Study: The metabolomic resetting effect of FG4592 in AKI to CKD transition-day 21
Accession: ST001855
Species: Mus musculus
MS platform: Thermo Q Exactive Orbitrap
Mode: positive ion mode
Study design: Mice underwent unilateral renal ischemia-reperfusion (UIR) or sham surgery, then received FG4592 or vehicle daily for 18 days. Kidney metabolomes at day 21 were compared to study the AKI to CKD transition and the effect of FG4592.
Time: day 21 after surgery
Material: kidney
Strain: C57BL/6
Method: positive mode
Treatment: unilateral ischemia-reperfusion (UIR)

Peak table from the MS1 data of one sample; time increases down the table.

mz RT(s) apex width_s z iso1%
371.1 124 4.7e6 3 - -
150.1 125 3.1e8 5 1 6
205.1 125 1.8e8 3 1 3
153.0 125 1.3e8 3 1 5
133.0 125 9.2e7 3 1 5
158.1 125 7.7e7 3 1 8
202.2 125 6.3e7 5 1 11
130.0 125 5.4e7 3 1 0
113.0 125 4.9e7 3 1 4
204.1 125 4.6e7 5 1 2
182.1 125 3.4e7 5 1 6
124.1 125 2.8e7 3 1 3
198.1 125 2.4e7 3 1 14
280.1 125 2.3e7 3 1 16
104.1 125 1.7e7 3 1 2
146.0 125 1.5e7 3 1 6
203.1 125 1.3e7 6 - -
169.0 125 1.3e7 5 1 5
190.1 125 8.9e6 6 1 10
136.1 125 8.4e6 5 1 11
262.1 125 7.5e6 5 - -
228.1 125 6.8e6 5 1 10
214.1 125 6.7e6 5 1 12
248.1 125 6.4e6 5 1 9
172.1 125 5.9e6 5 1 12
229.2 125 5.9e6 5 1 12
124.0 125 5.4e6 5 1 16
134.0 125 5.1e6 3 - -
159.1 125 4.9e6 3 - -
217.1 125 4.4e6 5 1 21
137.0 126 3.4e8 3 1 1
123.1 126 1.8e8 4 1 3
153.0 126 8.1e7 3 1 9
136.1 126 4.9e7 9 1 10
165.1 126 4.3e7 6 1 7
130.1 126 3.9e7 3 1 1
113.0 126 2.8e7 6 1 8
100.1 126 2.6e7 9 - -
183.1 126 2.0e7 5 1 5
204.1 126 2.0e7 3 1 5
318.1 126 1.8e7 6 - -
196.1 126 8.9e6 5 1 8
119.0 126 7.2e6 8 1 13
182.1 127 3.1e8 8 1 0
137.0 127 7.5e7 4 1 5
183.1 127 3.0e7 4 1 3
123.0 127 2.3e7 7 1 5
118.1 127 1.5e7 4 1 5
147.0 127 1.4e7 5 1 5
268.1 128 4.7e7 5 1 11
149.0 128 1.9e7 4 - -
150.1 128 7.9e6 6 - -
182.1 130 6.2e7 4 1 0
165.1 130 1.4e7 4 - -
268.1 131 4.6e7 6 1 12
123.1 131 3.7e7 12 1 12
100.1 131 3.1e7 6 1 6
149.0 131 1.9e7 6 1 13
279.2 131 1.9e7 10 - -
149.0 133 2.0e7 10 1 13
136.1 133 4.5e6 9 - -
100.1 134 3.2e7 5 1 6
130.1 134 6.3e6 6 - -
149.0 137 2.1e7 10 1 12
118.1 137 1.1e7 22 - -
100.1 139 3.5e7 6 - -
118.1 139 1.1e7 4 - -
113.0 141 5.1e6 22 1 14
149.0 143 2.1e7 6 1 9
130.1 143 6.4e6 6 - -
149.0 146 2.2e7 14 - -
132.1 146 5.4e6 22 - -
150.1 147 9.9e6 9 1 13
150.1 150 1.4e7 4 1 9
86.1 150 9.6e6 4 1 7
132.1 152 8.1e7 6 1 1
137.0 153 9.9e6 10 - -
86.1 155 2.1e7 7 1 6
169.0 155 5.0e6 7 - -
132.1 156 1.3e8 6 1 7
279.2 156 2.3e7 6 - -
86.1 156 2.2e7 9 1 6
137.0 156 1.3e7 6 - -
118.1 158 8.7e6 6 1 6
132.1 159 1.3e8 9 1 3
100.1 159 3.3e7 24 1 1
137.0 159 2.3e7 6 1 8
149.0 159 2.2e7 7 1 9
279.2 159 2.2e7 7 - -
214.1 161 6.1e6 6 1 9
137.0 162 5.4e7 4 1 12
149.0 162 2.2e7 24 1 3
137.0 164 8.8e7 6 1 7
130.0 164 6.6e6 15 - -
137.0 165 1.2e8 6 1 5
137.0 167 9.0e7 6 1 7
100.1 167 3.6e7 9 - -
118.1 167 9.0e6 31 1 6
130.0 168 1.0e7 6 1 7
279.2 169 2.2e7 7 - -
